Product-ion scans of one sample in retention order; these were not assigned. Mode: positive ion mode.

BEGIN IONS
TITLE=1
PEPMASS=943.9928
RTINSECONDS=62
943.9955 100
590.9972 13
702.4651 13
752.7764 13
923.0203 11
757.7861 10
647.4811 10
700.0383 9
846.6293 9
735.0172 9
END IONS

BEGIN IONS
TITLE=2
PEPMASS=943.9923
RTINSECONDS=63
943.9857 100
687.4609 11
697.4330 10
631.4674 10
721.4326 10
606.0121 9
550.2664 8
677.8814 7
922.0323 7
725.0267 7
END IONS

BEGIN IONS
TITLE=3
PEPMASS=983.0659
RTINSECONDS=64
922.0096 100
923.0234 32
614.8597 11
945.0065 11
681.9345 10
486.8295 9
258.0699 9
746.9962 9
902.6729 9
649.7874 9
END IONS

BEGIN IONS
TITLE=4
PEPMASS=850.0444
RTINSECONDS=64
807.9937 100
809.0063 15
467.1042 14
641.1299 11
350.1428 10
796.3552 10
644.4937 10
641.0571 9
726.7457 9
606.8978 9
END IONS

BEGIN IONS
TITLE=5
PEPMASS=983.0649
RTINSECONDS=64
922.0181 100
923.0128 38
749.8949 10
690.0090 9
797.8319 9
865.2730 9
783.1853 9
827.8563 9
527.8257 8
702.8323 8
END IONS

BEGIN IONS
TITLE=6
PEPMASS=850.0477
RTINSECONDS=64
807.9994 100
809.0045 27
481.9629 12
527.9039 10
629.5574 10
386.2416 10
655.0569 8
571.0006 8
417.9461 8
642.8560 8
END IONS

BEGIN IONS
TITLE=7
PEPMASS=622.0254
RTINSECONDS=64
622.0304 100
540.0165 19
250.0019 11
327.1149 11
355.1837 10
331.9532 9
493.0555 9
558.0057 8
398.8986 8
217.0481 8
END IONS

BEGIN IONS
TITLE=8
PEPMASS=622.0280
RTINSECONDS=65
622.0261 100
540.0153 23
475.9927 11
396.9503 8
326.9755 7
478.9953 6
558.0146 6
382.9174 6
393.9681 6
381.9836 6
END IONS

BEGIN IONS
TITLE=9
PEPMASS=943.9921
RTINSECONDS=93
943.9978 100
664.7669 15
360.9112 10
745.0682 8
549.0967 8
804.4607 8
556.0074 7
747.7833 7
748.8330 6
268.1170 6
END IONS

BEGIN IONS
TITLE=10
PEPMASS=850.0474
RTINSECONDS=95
807.9980 100
478.9642 13
253.9551 11
485.4809 10
247.0836 10
645.7935 10
675.9762 8
807.0054 8
809.0075 7
254.0792 6
END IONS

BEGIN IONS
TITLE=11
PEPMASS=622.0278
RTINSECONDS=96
622.0353 100
540.0021 16
476.0121 13
300.0051 10
375.0856 10
558.0065 10
387.8997 9
477.9853 9
374.9632 9
413.8657 9
END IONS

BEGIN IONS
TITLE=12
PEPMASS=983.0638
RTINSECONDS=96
922.0051 100
923.0182 45
923.0865 15
650.9125 10
515.8740 10
620.5175 10
973.6040 8
667.7975 8
599.8764 8
536.8141 8
END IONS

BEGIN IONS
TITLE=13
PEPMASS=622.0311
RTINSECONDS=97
622.0280 100
540.0095 19
368.9791 13
428.4994 12
337.0244 10
415.9766 10
287.9752 9
335.0564 9
402.0846 8
393.9380 8
END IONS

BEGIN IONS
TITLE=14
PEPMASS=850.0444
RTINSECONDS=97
808.0074 100
808.9924 22
212.0744 13
513.4758 12
408.1921 8
613.1470 8
442.3823 8
810.0045 7
566.1409 7
773.7994 6
END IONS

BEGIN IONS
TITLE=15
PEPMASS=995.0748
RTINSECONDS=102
922.0070 100
922.9926 25
758.0471 13
726.0339 12
592.9802 11
672.3013 11
590.7674 11
674.0634 11
824.3896 11
743.8902 10
END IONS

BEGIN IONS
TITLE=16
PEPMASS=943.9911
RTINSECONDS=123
943.9929 100
277.9697 11
617.1672 10
694.8291 9
510.7468 9
715.8624 9
746.8154 8
752.6954 8
659.5494 7
708.0244 7
END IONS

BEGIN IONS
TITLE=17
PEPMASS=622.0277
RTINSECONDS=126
622.0292 100
540.0159 12
259.9061 9
393.9575 9
422.5041 6
290.9425 6
391.9738 6
511.2466 6
393.9070 6
477.0021 5
END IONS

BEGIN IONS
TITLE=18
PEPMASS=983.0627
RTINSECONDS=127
922.0131 100
923.0267 17
394.9631 16
843.5931 16
811.5516 15
541.0095 14
848.8285 14
923.0786 13
922.9953 12
491.0042 12
END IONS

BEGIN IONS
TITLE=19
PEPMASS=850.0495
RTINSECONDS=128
807.9940 100
808.9998 24
604.1266 14
793.1609 12
370.0256 11
702.5165 10
475.4929 10
618.8859 9
700.5312 9
811.0126 9
END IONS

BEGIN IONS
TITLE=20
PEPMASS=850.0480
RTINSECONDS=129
808.0012 100
809.0038 17
601.6665 14
606.4981 13
564.4742 13
623.0459 11
809.1020 11
686.8430 11
761.3278 11
453.1375 10
END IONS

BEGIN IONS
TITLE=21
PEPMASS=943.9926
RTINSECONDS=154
943.9866 100
362.9742 17
518.3485 17
301.0694 16
737.9694 15
719.2073 14
547.5233 13
833.3358 13
813.6107 12
469.1879 12
END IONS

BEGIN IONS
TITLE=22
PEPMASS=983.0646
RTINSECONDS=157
922.0117 100
301.0720 38
923.0195 37
648.1317 23
647.5214 21
287.0804 20
585.0922 20
384.1831 20
498.1370 20
623.1667 17
END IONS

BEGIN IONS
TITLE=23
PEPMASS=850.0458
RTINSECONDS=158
807.9960 100
501.5010 11
435.0152 11
655.9861 11
495.5771 10
613.2222 10
675.9752 10
363.1206 10
767.2956 10
460.9794 9
END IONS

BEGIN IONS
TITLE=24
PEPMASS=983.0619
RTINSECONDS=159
922.0109 100
923.0079 23
733.1760 16
943.9966 15
615.4608 13
981.4603 12
226.0397 11
558.0847 10
632.5343 10
776.9727 10
END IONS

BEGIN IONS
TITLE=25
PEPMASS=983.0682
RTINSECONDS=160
922.0162 100
923.0012 41
923.0624 28
666.9661 25
409.2001 23
852.1818 20
726.1187 19
731.0007 19
495.0753 19
798.1793 19
END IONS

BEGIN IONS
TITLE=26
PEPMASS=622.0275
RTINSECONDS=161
622.0291 100
539.9977 19
497.0287 13
327.1224 11
337.1068 10
428.8863 10
558.0256 9
423.0520 8
342.1189 8
329.9580 8
END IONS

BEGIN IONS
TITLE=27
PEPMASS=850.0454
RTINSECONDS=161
808.0039 100
808.9908 27
427.0838 13
479.1506 13
531.1045 12
474.1337 12
538.0468 12
373.1545 12
355.0568 11
477.8902 11
END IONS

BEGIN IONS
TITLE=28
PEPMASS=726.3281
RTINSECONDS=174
229.1538 100
370.1241 37
387.1526 30
498.1769 28
499.2141 27
470.1810 23
352.1117 20
451.2206 20
219.0831 17
259.1351 16
END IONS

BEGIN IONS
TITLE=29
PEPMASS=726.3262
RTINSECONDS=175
229.1544 100
242.0847 20
213.0915 19
335.1458 18
573.5179 18
258.1090 17
636.2401 16
284.1755 16
469.0087 16
462.1823 15
END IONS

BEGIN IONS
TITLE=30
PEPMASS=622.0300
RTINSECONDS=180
622.0255 100
540.0021 21
477.9921 18
527.2863 14
420.8882 14
267.1078 14
504.7236 13
359.2592 13
505.1298 13
402.2026 12
END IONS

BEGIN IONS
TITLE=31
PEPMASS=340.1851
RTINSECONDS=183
256.2615 100
257.2646 27
197.1282 27
217.0830 22
321.2098 17
219.0460 15
193.0633 14
330.2178 12
174.0737 12
219.1073 12
END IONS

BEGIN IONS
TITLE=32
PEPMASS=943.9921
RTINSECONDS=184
943.9911 100
673.0626 16
674.1276 15
557.5900 14
578.5084 14
641.0600 12
629.6385 12
576.7247 12
362.2042 12
573.2662 11
END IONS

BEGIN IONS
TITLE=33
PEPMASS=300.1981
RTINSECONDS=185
202.1078 100
216.1248 27
211.0751 18
255.1577 18
185.0938 14
237.8807 13
252.9785 12
231.1350 12
209.0971 12
269.0890 11
END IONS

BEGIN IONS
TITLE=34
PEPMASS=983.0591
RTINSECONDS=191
922.0106 100
923.0203 33
735.8144 19
501.3802 16
456.4856 16
979.4409 16
764.3842 14
373.9124 14
668.2004 14
949.4150 14
END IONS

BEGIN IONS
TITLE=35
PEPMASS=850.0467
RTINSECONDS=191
808.0024 100
808.9911 18
848.3414 14
499.1113 13
720.5900 11
340.0925 11
626.0972 11
626.1464 10
557.6614 10
745.5968 10
END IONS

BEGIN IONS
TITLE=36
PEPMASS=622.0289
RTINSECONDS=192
622.0322 100
608.5854 11
303.1732 10
448.6700 8
230.1318 7
398.9882 7
539.9961 7
380.9478 7
475.2052 7
315.1162 7
END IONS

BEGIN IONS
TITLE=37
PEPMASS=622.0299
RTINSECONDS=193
622.0273 100
540.0066 15
477.9897 8
537.1117 7
377.4660 7
485.1548 7
317.1858 7
245.0302 6
456.9933 6
581.8215 6
END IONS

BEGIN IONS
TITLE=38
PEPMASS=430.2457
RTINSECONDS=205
216.1247 100
224.0901 23
234.8827 19
217.1277 17
245.1022 17
371.0236 15
303.1437 14
204.0989 14
357.2275 14
371.2243 14
END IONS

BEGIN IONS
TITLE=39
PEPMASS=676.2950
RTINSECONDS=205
426.1967 100
341.1075 96
454.1939 39
342.1019 30
593.6957 26
359.1349 23
265.1489 21
428.2376 21
492.6537 20
238.0822 19
END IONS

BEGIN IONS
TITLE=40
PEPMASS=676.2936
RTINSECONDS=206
341.1091 100
426.1976 51
427.1997 30
238.0789 17
240.1343 13
258.1487 12
620.7571 11
487.1670 11
472.1128 11
408.1793 10
END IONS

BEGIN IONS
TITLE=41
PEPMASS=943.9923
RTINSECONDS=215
943.9883 100
646.5044 24
598.2523 22
260.9886 21
827.2776 21
615.3052 20
278.1312 19
419.0827 19
522.7162 19
672.2081 18
END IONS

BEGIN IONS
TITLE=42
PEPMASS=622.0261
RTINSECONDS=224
622.0222 100
477.9791 21
234.1249 20
385.2273 17
427.2933 17
179.0374 16
525.5563 16
433.0437 15
217.1047 15
418.2200 14
END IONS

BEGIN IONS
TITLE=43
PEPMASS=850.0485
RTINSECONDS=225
807.9991 100
809.0053 37
675.9780 14
629.1480 13
544.6039 13
354.0594 12
493.2535 11
379.1829 10
753.1718 10
334.1775 10
END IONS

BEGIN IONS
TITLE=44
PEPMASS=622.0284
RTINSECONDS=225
622.0287 100
539.9967 11
458.9918 8
328.8926 7
335.9077 7
477.9757 7
413.9999 7
579.2745 7
494.0395 6
345.0407 6
END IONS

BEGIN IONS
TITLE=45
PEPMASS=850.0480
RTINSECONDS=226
808.0004 100
476.0619 23
467.9143 14
808.9992 14
639.7452 14
816.1731 13
797.2659 12
620.1613 12
760.2983 12
643.2451 12
END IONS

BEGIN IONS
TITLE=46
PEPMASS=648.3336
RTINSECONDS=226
604.3341 100
605.3445 38
560.3635 21
373.0476 21
337.0688 20
319.1159 19
387.1852 18
468.6658 17
639.0984 16
406.1135 15
END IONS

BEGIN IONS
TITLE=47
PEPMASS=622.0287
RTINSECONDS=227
622.0291 100
261.1068 12
540.0026 11
422.1189 9
433.9839 9
437.7046 9
267.0353 9
277.1125 8
212.9122 8
222.1246 7
END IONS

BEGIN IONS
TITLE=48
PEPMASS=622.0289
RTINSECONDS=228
622.0287 100
540.0178 13
378.1047 12
412.1059 10
473.6792 10
446.1952 9
521.5952 9
340.2180 8
353.9535 8
323.1592 8
END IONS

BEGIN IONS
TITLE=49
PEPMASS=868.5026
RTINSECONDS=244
868.5056 100
669.9658 7
666.1660 6
517.3460 6
654.5828 6
738.7970 6
634.9689 6
489.5561 5
486.0434 5
661.0225 5
END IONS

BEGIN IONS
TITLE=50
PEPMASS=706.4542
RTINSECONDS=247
706.4528 100
633.7823 7
315.2099 7
430.7609 7
496.5850 7
356.1233 6
373.1423 5
585.3500 5
481.2426 5
364.1422 5
END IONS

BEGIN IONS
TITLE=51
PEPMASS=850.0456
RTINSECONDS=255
808.0007 100
809.0128 30
470.0904 18
282.1117 16
659.3998 15
629.1031 14
357.9673 14
807.6746 14
636.0336 14
622.9045 14
END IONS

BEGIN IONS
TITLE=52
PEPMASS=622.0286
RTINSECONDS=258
622.0257 100
540.0031 21
309.0912 18
248.8045 16
242.1032 16
411.0501 16
413.9125 16
339.1482 16
491.2226 15
487.9157 14
END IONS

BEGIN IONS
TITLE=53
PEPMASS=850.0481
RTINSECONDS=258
808.0001 100
808.9979 20
343.1777 17
845.5356 13
595.3364 13
564.7216 12
639.2938 12
839.9970 11
271.1022 10
538.0614 10
END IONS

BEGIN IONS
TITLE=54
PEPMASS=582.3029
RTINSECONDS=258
184.0752 100
439.3894 21
186.1092 21
216.0646 18
424.8590 18
279.0431 17
337.4165 17
338.9585 17
494.9828 17
523.3568 16
END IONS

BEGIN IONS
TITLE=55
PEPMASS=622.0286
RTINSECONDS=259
622.0237 100
540.0083 34
357.9924 20
242.1069 16
215.1193 15
286.1271 15
337.1292 13
477.9903 13
393.9730 13
558.0266 13
END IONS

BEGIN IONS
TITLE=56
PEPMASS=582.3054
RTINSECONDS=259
184.0734 100
348.2510 22
241.0745 17
461.8993 15
511.0699 15
217.0988 15
281.1125 14
341.1076 14
358.0257 14
452.9633 14
END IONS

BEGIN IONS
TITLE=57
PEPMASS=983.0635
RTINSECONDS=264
922.0200 100
923.0164 20
701.4346 14
274.1316 12
523.1179 11
643.8110 11
677.9233 11
943.9924 11
647.1080 11
657.0942 11
END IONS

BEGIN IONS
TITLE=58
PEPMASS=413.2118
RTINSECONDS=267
413.2148 100
381.1811 22
267.1245 11
207.0984 10
369.1836 10
351.1723 10
211.0605 10
253.0738 9
340.1792 9
280.0812 8
END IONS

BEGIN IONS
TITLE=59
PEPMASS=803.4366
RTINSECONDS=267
413.2109 100
414.2134 45
460.7118 18
571.6217 15
375.1045 15
677.4717 15
232.9588 14
729.4012 14
337.1525 13
466.3019 12
END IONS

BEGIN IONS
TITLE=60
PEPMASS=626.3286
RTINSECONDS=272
184.0727 100
231.1316 13
623.0224 11
495.1252 11
216.1432 11
547.3649 10
499.2153 10
521.2286 10
294.9080 9
442.1149 9
END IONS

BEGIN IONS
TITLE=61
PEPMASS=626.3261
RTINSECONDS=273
184.0741 100
401.2016 15
496.0800 15
368.7273 14
252.1036 14
431.1237 13
550.7502 12
616.9482 12
443.2644 12
321.0038 11
END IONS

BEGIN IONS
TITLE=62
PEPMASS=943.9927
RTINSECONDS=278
943.9941 100
763.8455 16
538.7640 13
546.2338 13
277.1393 12
600.3378 11
865.0331 11
494.2364 10
644.1785 10
789.3853 10
END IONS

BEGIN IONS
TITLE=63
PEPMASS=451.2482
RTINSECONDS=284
177.0877 100
207.1021 91
253.1380 14
178.0893 13
283.1501 13
208.1086 9
351.1978 8
353.1320 8
262.1424 8
310.9790 7
END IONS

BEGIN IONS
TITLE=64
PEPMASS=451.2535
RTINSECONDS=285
207.0992 100
177.0883 54
178.0861 31
253.1354 11
208.0978 9
283.1518 9
294.8899 8
243.0877 8
331.9900 7
189.0137 7
END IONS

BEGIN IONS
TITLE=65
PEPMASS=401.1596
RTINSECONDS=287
398.3387 100
399.3454 75
331.1866 13
191.0576 9
356.9199 7
379.1144 6
383.1415 6
399.1043 6
224.1220 6
237.9128 6
END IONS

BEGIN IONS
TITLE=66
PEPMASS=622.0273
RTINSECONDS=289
622.0261 100
422.1474 24
256.0581 18
540.0129 16
311.9409 15
442.0367 14
560.3604 14
608.2765 14
365.9953 14
410.8683 14
END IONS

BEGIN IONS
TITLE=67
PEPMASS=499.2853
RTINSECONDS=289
499.2900 100
341.0329 17
352.1552 12
279.0436 11
216.9820 11
286.0392 11
441.1517 10
337.1451 9
275.1580 9
253.0294 9
END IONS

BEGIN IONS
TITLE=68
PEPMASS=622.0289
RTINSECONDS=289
622.0339 100
438.3933 22
540.0406 19
558.0145 18
224.9595 16
413.9662 15
401.8573 15
415.9637 14
370.0213 14
470.0653 14
END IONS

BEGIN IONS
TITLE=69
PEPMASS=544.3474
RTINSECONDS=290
390.2501 100
544.3409 52
372.2296 39
387.9580 23
312.9651 21
323.0980 21
337.9745 19
391.2501 19
391.0679 18
265.2007 18
END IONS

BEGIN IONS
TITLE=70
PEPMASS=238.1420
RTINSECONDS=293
178.1221 100
179.1270 25
238.1451 23
223.0162 8
196.1369 7
236.1273 7
222.1033 6
226.0417 5
178.1604 5
224.1317 5
END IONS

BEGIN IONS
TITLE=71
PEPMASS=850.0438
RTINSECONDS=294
807.9998 100
809.0399 34
592.7111 20
559.1251 20
247.2132 17
413.1891 17
397.0833 16
517.0360 16
537.4431 16
565.2924 16
END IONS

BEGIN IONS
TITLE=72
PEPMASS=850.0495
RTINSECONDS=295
807.9958 100
809.0110 34
351.0032 19
510.0758 18
836.9268 17
436.8326 17
714.0661 17
813.9283 16
735.0949 16
272.1252 16
END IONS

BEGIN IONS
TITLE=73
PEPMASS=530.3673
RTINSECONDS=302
236.1520 100
512.3544 50
390.2444 31
513.3737 27
430.2871 18
278.1448 18
347.0274 17
190.0846 16
234.8739 16
237.1475 16
END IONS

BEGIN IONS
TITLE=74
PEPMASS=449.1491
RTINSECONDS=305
337.0229 100
393.0921 23
338.0285 14
175.0165 8
394.0872 7
239.0446 4
365.0471 4
447.2263 3
278.9413 3
331.2141 3
END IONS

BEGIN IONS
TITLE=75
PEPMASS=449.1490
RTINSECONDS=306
337.0234 100
393.0836 52
338.0284 21
394.0953 9
309.0142 8
355.0294 5
175.0159 5
395.0925 5
320.0971 4
211.1105 4
END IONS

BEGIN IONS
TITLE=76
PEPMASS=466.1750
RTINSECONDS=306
393.0870 100
337.0219 64
245.0243 17
247.0818 16
230.1351 15
337.0538 15
175.0188 14
236.9795 13
205.0632 12
386.9149 12
END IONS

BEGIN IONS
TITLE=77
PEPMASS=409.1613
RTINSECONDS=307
409.1653 100
270.1410 17
263.0857 17
373.1950 16
289.0995 15
325.9131 15
220.1277 14
257.1126 14
297.1454 14
265.1256 13
END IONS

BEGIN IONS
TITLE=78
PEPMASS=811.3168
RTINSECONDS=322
425.1360 100
409.1610 35
426.1382 24
427.1350 11
410.1631 9
481.0816 3
429.1719 3
429.2258 3
577.7130 3
610.2899 3
END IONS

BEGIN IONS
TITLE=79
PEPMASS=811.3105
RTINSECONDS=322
425.1382 100
409.1638 48
426.1399 24
410.1642 14
427.1341 10
262.0433 3
626.0037 3
567.1013 2
752.7801 2
343.0946 2
END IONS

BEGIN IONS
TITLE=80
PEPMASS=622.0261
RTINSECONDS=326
622.0282 100
411.2567 19
310.9380 18
409.1596 17
534.1789 13
558.0016 13
334.9911 13
295.0370 12
540.0080 12
210.9196 11
END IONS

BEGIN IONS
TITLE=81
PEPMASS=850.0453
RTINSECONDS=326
808.0016 100
809.0035 23
410.1563 15
793.5129 15
827.4481 13
520.2150 12
299.2562 12
570.1497 12
810.0322 12
452.8581 11
END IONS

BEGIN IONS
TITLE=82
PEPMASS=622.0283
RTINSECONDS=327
622.0284 100
409.1618 28
558.0098 16
620.3446 15
478.1178 14
356.1245 14
556.7683 12
327.2194 12
297.1765 10
345.9998 10
END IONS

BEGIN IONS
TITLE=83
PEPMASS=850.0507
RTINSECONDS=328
808.0054 100
409.1625 31
808.9976 27
259.0762 16
436.0207 16
848.0049 16
268.1644 16
508.4122 15
654.2803 14
352.1551 14
END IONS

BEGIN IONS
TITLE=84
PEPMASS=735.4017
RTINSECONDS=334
283.1527 100
207.0958 34
478.3455 29
184.0683 24
497.2967 23
515.8122 21
220.0569 18
690.8344 18
444.9848 17
488.7363 17
END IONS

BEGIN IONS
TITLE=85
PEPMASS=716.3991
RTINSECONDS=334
456.3676 100
577.5298 37
457.3769 35
629.3799 22
680.4672 14
694.4565 14
409.1526 13
496.7022 12
564.5078 12
580.1400 12
END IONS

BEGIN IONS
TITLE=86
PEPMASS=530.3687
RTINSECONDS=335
236.1507 100
412.2672 29
527.2243 18
516.3818 17
197.1009 16
237.1509 15
357.1494 14
442.2724 14
184.1080 14
283.1121 14
END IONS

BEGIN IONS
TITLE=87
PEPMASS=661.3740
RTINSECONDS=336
207.0968 100
283.1503 56
177.0891 51
253.1365 17
208.1115 9
338.9977 7
411.9987 7
269.0314 7
268.0997 6
641.3550 6
END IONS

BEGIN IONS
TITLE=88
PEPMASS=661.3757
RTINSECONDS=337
207.0994 100
177.0882 64
283.1511 46
208.0999 25
283.1830 11
423.1454 9
456.2764 9
238.0828 8
368.8750 8
409.1639 8
END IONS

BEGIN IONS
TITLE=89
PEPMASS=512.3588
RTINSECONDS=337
236.1480 100
512.3564 98
494.3543 30
497.3676 25
237.1549 21
496.3703 15
337.9589 12
286.0509 12
399.2140 10
251.1527 10
END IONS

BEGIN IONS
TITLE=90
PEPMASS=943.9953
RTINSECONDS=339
943.9879 100
605.2634 31
775.5867 25
196.8728 22
658.2172 20
857.0054 20
679.9749 20
841.4351 18
209.0163 18
791.0067 18
END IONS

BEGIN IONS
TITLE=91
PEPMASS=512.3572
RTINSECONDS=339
236.1469 100
512.3546 45
496.3587 21
509.2960 13
237.1474 10
494.3589 10
273.2192 10
498.3845 10
284.9903 9
226.0496 8
END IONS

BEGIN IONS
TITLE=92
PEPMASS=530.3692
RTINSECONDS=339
236.1502 100
442.2796 72
496.3562 38
424.2677 25
497.3606 21
478.3500 19
225.2166 19
335.1899 18
351.0332 18
325.9966 17
END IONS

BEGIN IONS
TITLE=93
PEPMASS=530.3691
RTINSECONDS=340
236.1485 100
442.2756 70
214.1597 41
497.3744 26
314.9251 22
436.2330 22
326.0800 22
512.3489 21
375.1800 19
290.1609 19
END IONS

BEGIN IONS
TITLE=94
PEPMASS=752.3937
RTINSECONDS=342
492.3629 100
283.0263 21
185.0765 17
184.0725 16
493.3944 16
609.1940 13
510.3822 12
203.1096 12
503.7294 11
533.2178 11
END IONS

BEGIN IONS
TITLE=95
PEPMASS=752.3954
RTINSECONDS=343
492.3661 100
493.3844 31
283.0245 28
410.1646 16
572.2763 14
608.1865 12
683.3054 12
409.1780 12
516.3503 12
711.9427 12
END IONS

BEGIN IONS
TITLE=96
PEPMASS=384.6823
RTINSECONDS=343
331.1292 100
175.0159 28
231.0766 15
275.0684 15
227.0526 8
313.1186 3
179.9837 2
233.1517 2
199.0377 2
249.1050 2
END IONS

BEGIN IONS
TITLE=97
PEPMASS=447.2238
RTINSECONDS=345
331.1307 100
175.0130 38
288.0851 24
231.0777 22
277.1284 19
332.1318 17
387.1934 17
275.0709 16
277.2112 15
288.1292 14
END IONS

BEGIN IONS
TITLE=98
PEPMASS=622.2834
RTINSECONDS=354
562.2606 100
622.2784 61
442.2155 30
502.2355 25
179.0547 20
455.9989 17
197.1319 15
492.8665 15
241.1731 14
563.2744 14
END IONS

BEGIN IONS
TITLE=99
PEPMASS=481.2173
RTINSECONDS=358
481.2197 100
387.9851 17
311.1440 16
261.1990 15
202.0910 14
211.0926 14
333.9601 14
380.1140 14
388.0431 13
299.3012 13
END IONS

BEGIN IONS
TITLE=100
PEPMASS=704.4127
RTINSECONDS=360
184.0723 100
563.5132 24
564.4998 21
560.0106 16
177.1406 13
185.0741 12
492.9728 11
701.9305 10
377.1856 9
681.0620 9
END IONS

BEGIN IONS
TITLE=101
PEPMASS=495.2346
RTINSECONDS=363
495.2356 100
409.1621 16
267.1519 9
325.0162 4
219.1490 4
247.1439 4
396.2985 3
183.1508 3
297.0408 3
358.1730 3
END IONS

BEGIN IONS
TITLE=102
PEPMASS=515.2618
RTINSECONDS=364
515.2612 100
184.0728 14
487.2708 5
205.0238 3
332.7660 3
248.1281 3
367.2600 3
337.0294 2
389.1154 2
477.1219 2
END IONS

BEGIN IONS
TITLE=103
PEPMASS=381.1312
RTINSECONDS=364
381.1280 100
258.0643 9
284.0784 9
259.0934 8
239.1313 7
262.1691 7
274.9273 7
363.2372 6
309.1706 6
379.0351 6
END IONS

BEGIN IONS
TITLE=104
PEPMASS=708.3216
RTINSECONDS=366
708.3259 100
648.2960 94
184.0683 47
649.3129 33
266.1934 30
393.2375 25
609.2443 22
564.5002 20
648.3444 19
570.3563 17
END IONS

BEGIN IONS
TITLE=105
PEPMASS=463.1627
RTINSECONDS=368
351.0375 100
407.0973 57
352.0428 17
247.0907 14
223.0345 13
435.1899 13
317.6699 12
377.0909 12
242.9285 12
276.0183 12
END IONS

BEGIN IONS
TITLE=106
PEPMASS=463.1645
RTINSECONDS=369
407.1034 100
351.0382 65
408.1049 28
352.0343 21
239.0551 19
165.0568 16
312.7829 15
398.3741 14
307.3333 13
221.0770 13
END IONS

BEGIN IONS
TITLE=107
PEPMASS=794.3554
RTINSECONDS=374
794.3588 100
734.3295 49
735.3519 29
674.3076 22
484.2550 11
458.0086 11
292.2034 10
479.2105 10
443.9067 10
675.3339 10
END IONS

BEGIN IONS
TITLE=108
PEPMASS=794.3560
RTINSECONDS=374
794.3634 100
734.3392 55
735.3478 15
674.3137 14
736.3410 13
574.0937 12
617.2841 11
234.1407 11
402.9640 11
437.1968 11
END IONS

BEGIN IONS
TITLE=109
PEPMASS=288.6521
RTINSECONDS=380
249.1861 100
226.0154 21
270.9651 18
228.9771 15
192.9568 15
233.1442 15
256.0032 14
255.0717 12
245.1492 12
237.0648 11
END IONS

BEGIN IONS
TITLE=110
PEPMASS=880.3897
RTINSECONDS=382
880.3943 100
820.3766 24
498.2900 16
821.3693 12
184.0718 9
301.1534 9
484.2719 9
539.3151 8
610.3788 7
367.1971 7
END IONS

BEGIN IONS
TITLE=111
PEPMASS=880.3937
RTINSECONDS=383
880.3930 100
820.3671 37
499.2972 15
498.2997 13
725.4384 11
412.2631 11
296.0514 10
539.3187 10
608.3788 10
640.3309 9
END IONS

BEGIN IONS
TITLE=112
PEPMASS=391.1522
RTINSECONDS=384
391.1491 100
351.1552 16
290.2031 16
337.9804 15
285.1683 14
389.2724 13
235.1617 13
282.9672 13
330.1582 12
208.0900 11
END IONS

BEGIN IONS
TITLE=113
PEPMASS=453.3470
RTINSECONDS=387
175.1260 100
313.2783 20
383.2460 11
350.1677 11
293.1507 9
371.7545 9
339.2297 9
176.1150 9
173.0916 8
223.1656 8
END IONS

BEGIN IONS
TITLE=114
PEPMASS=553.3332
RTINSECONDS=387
256.1303 100
403.9756 26
356.2050 20
355.1999 19
180.0892 16
434.8795 16
461.1571 16
300.0057 16
469.1533 16
233.0924 15
END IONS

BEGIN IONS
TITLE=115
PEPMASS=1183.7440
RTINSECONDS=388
1183.7416 100
994.4883 9
279.2747 8
812.3728 8
1030.6033 8
668.2175 8
468.2625 7
640.5212 6
536.2209 6
593.5765 6
END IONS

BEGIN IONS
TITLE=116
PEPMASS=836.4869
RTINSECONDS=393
369.2157 100
256.1259 57
454.2686 28
455.2733 16
370.2245 14
377.2673 11
516.8607 10
821.5239 9
692.2507 9
387.3247 9
END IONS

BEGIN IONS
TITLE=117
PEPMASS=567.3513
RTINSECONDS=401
256.1290 100
257.1326 23
369.2095 22
213.1112 6
328.0193 6
264.0070 6
197.1250 5
291.1133 5
310.2094 5
277.2140 5
END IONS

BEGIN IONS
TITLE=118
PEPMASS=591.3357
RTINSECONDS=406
324.2302 100
256.1313 87
369.2139 80
211.1418 29
201.1608 27
482.2928 25
409.2745 23
370.2235 23
325.2325 22
268.1250 20
END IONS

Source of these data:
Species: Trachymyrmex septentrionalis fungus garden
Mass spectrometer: maXis
Run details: method: C18 reversed phase, ESI, maXis Q-TOF; material: fungus garden; extract: dichloromethane/methanol
Study: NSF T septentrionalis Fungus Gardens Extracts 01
